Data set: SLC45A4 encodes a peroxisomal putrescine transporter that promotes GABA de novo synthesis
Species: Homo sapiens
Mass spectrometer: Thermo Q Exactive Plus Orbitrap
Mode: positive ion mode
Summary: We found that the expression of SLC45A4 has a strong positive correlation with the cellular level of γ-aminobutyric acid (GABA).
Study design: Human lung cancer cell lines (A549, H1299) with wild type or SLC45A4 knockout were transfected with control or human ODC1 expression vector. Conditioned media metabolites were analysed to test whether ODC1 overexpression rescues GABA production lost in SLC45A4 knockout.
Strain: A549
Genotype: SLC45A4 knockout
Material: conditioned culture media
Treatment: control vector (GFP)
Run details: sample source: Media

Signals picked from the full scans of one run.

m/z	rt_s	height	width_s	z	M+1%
230.175	636	4.0e4	15	-	-
310.222	640	4.1e4	51	-	-
628.383	640	3.9e4	13	-	-
301.089	641	4.9e4	15	-	-
230.079	641	1.3e5	527	-	-
240.181	641	4.3e4	47	-	-
197.128	641	3.7e4	26	-	-
271.079	642	3.8e4	4	-	-
298.150	643	4.2e4	52	-	-
164.113	643	9.6e4	25	-	-
174.149	644	4.2e4	9	-	-
130.123	644	4.2e4	3	-	-
244.264	644	3.8e4	20	-	-
188.092	644	3.8e4	15	-	-
138.066	644	3.7e4	12	-	-
157.170	644	4.8e4	97	-	-
112.076	644	4.2e4	6	-	-
183.143	645	1.3e5	26	-	-
240.131	645	4.3e4	28	-	-
109.076	645	3.9e4	2	-	-
564.360	645	4.5e4	65	-	-
157.083	645	4.4e4	83	-	-
503.330	645	4.3e4	7	-	-
451.289	645	3.9e4	4	-	-
225.196	646	3.9e4	12	-	-
343.039	646	5.9e4	29	-	-
402.117	646	3.7e4	44	-	-
303.046	647	1.1e5	30	-	-
94.066	647	4.2e4	3	-	-
401.207	647	1.1e5	176	-	-
335.181	647	5.7e4	188	-	-
481.317	647	5.0e4	38	-	-
340.144	647	4.8e4	15	-	-
460.276	647	4.3e4	68	-	-
202.118	647	4.2e4	14	-	-
210.113	647	3.7e4	3	-	-
133.112	647	4.0e4	18	-	-
259.116	648	6.8e4	37	-	-
302.196	648	3.8e4	12	-	-
173.128	648	3.7e4	6	-	-
188.092	648	4.2e4	21	-	-
219.095	648	5.1e4	27	-	-
152.203	648	4.2e4	18	-	-
206.129	648	3.7e4	28	-	-
225.103	649	1.9e5	28	-	-
380.255	649	3.8e4	4	-	-
181.216	649	7.9e4	26	-	-
136.111	649	7.0e4	32	-	-
301.098	649	5.8e4	34	-	-
129.114	649	5.3e4	31	-	-
361.271	649	4.7e4	13	-	-
293.116	649	4.4e4	6	-	-
650.396	649	3.9e4	10	-	-
372.259	649	3.8e4	13	-	-
298.150	650	4.2e4	45	-	-
383.253	650	3.7e4	1	-	-
134.111	650	1.8e5	33	-	-
146.092	650	7.0e4	38	-	-
404.249	650	4.2e4	4	-	-
197.101	650	9.5e4	27	-	-
200.201	651	4.0e4	12	-	-
198.113	651	3.7e4	8	-	-
584.357	651	5.0e4	38	-	-
176.116	651	5.0e4	23	-	-
183.113	651	3.8e4	8	-	-
177.108	652	4.8e4	25	-	-
174.149	652	3.9e4	21	-	-
328.212	652	3.9e4	2	-	-
355.233	652	4.8e4	195	-	-
112.076	652	4.1e4	15	-	-
179.124	652	1.7e5	34	-	-
399.178	652	6.8e4	108	-	-
153.103	652	4.1e4	29	-	-
150.125	653	1.8e5	29	-	-
153.125	653	1.5e5	33	-	-
133.099	653	1.2e5	22	-	-
112.087	653	8.2e4	32	-	-
230.139	653	3.9e4	12	-	-
120.066	653	3.8e4	8	-	-
84.045	653	4.0e4	23	-	-
148.060	655	4.0e4	16	-	-
89.090	655	5.3e4	42	-	-
180.108	656	8.7e4	33	-	-
584.356	656	4.2e4	3	-	-
540.330	656	4.0e4	3	-	-
402.117	656	3.9e4	3	-	-
197.128	656	3.8e4	11	-	-
131.111	656	8.4e4	30	-	-
404.249	656	4.1e4	27	-	-
202.118	657	4.7e4	2	-	-
158.097	657	4.3e4	17	-	-
181.064	657	4.7e4	4	-	-
114.067	657	3.9e4	6	-	-
198.185	659	4.3e4	22	-	-
206.129	659	4.3e4	14	-	-
120.066	659	3.9e4	7	-	-
481.317	660	4.2e4	16	-	-
628.383	660	4.0e4	8	-	-
310.222	660	3.9e4	32	-	-
420.279	660	6.6e4	91	-	-
